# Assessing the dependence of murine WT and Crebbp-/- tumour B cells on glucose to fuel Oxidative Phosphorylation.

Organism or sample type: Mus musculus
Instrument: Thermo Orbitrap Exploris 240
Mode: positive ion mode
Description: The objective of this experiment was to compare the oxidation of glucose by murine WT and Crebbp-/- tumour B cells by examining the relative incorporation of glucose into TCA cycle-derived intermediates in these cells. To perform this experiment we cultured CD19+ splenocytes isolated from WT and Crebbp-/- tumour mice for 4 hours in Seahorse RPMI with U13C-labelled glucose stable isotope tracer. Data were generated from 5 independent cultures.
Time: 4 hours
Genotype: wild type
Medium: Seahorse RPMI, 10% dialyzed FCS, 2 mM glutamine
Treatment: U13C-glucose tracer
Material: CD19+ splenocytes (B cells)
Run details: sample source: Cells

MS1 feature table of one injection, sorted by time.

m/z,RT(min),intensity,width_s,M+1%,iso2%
461.139,1.77,3.7e5,14,20,-
425.179,1.77,3.4e5,24,-,-
97.991,1.77,1.6e5,18,-,-
212.111,1.77,1.4e5,6,-,-
323.175,1.77,1.4e5,14,-,-
156.081,1.77,1.3e5,20,-,-
290.035,1.77,1.0e5,17,-,-
442.157,1.77,9.1e4,12,-,-
613.866,1.77,7.8e4,11,-,-
296.052,1.77,7.0e4,28,-,-
203.085,1.77,5.5e4,26,-,-
582.273,1.77,5.4e4,13,-,-
192.138,1.79,9.9e5,6,-,-
550.709,1.79,4.7e5,14,49,-
447.161,1.79,4.2e5,15,-,-
467.147,1.79,1.4e5,23,-,-
251.054,1.79,1.4e5,22,-,-
152.047,1.79,1.3e5,18,-,-
234.070,1.79,9.9e4,17,-,-
315.301,1.79,9.5e4,25,-,-
456.156,1.79,8.7e4,11,-,-
212.071,1.79,7.6e4,14,-,-
72.917,1.79,7.0e4,13,-,-
132.102,1.79,6.6e4,16,-,-
350.612,1.79,5.2e4,5,-,-
434.168,1.79,4.8e4,6,-,-
172.097,1.80,9.4e5,17,12,-
445.667,1.80,2.1e5,16,-,-
427.154,1.80,1.9e5,14,-,-
405.173,1.80,1.0e5,20,-,-
223.144,1.80,1.0e5,15,-,-
328.624,1.80,8.8e4,12,-,-
616.288,1.80,5.5e4,26,-,-
196.112,1.80,4.7e4,10,-,-
240.123,1.80,4.3e4,6,-,-
212.106,1.82,2.4e5,15,-,-
447.170,1.82,1.1e5,16,-,-
275.091,1.82,8.1e4,17,-,-
396.216,1.83,1.2e5,24,-,-
128.954,1.83,6.6e4,10,-,-
198.128,1.83,4.8e4,5,-,-
634.271,1.85,1.0e5,17,-,-
223.116,1.85,5.8e4,18,-,-
192.138,1.86,9.6e5,14,-,-
239.106,1.86,4.1e5,25,-,-
218.139,1.88,2.0e5,21,-,-
261.088,1.88,1.1e5,17,-,-
388.342,1.88,9.4e4,30,-,-
126.103,1.89,2.4e5,4,-,-
371.316,1.89,2.2e5,63,36,-
117.102,1.89,1.5e5,4,-,-
812.653,1.89,1.2e5,32,54,-
87.055,1.89,1.2e5,8,-,-
199.169,1.89,6.3e4,14,-,-
299.258,1.89,5.8e4,18,-,-
400.342,1.91,3.4e5,6,-,-
518.322,1.91,2.4e5,4,-,-
546.353,1.91,2.4e5,4,-,-
510.355,1.91,1.6e5,5,-,-
372.311,1.91,1.5e5,5,-,-
343.296,1.91,1.5e5,5,-,-
344.228,1.91,1.0e5,4,-,-
735.460,1.91,6.3e4,4,-,-
837.548,1.91,6.0e4,18,-,-
750.543,1.91,5.9e4,16,-,-
621.311,1.91,5.6e4,8,-,-
149.023,1.91,5.4e4,17,-,-
261.121,1.91,5.3e4,6,-,-
230.175,1.91,5.1e4,12,-,-
128.071,1.91,4.6e4,24,-,-
186.132,1.93,1.5e5,37,-,-
171.186,1.93,4.7e4,13,-,-
830.568,1.93,4.5e4,5,-,-
181.026,1.94,2.3e5,24,-,-
96.045,1.96,1.4e5,37,-,-
450.194,1.96,8.9e4,21,-,-
812.545,1.96,6.4e4,37,-,-
176.092,1.96,6.0e4,11,-,-
103.087,1.97,3.2e5,3,-,-
215.094,1.97,2.1e5,12,-,-
212.034,1.97,1.1e5,39,-,-
85.076,1.99,8.1e5,10,-,-
110.060,1.99,1.0e5,26,-,-
179.126,1.99,5.0e4,31,-,-
198.052,2.00,8.3e4,26,-,-
297.279,2.00,4.4e4,22,-,-
98.071,2.03,5.4e5,4,-,-
627.116,2.03,4.3e4,28,-,-
194.085,2.05,9.3e5,9,-,-
123.055,2.05,6.0e5,18,6,-
332.331,2.05,1.4e5,22,-,-
298.347,2.05,5.1e4,14,-,-
100.077,2.08,9.0e4,4,-,-
103.087,2.09,5.3e5,4,-,-
98.071,2.09,4.2e5,4,-,-
434.039,2.13,6.3e4,25,-,-
85.076,2.16,6.5e5,3,-,-
103.087,2.16,5.3e5,4,-,-
74.060,2.16,5.2e5,4,-,-
98.071,2.16,3.0e5,4,-,-
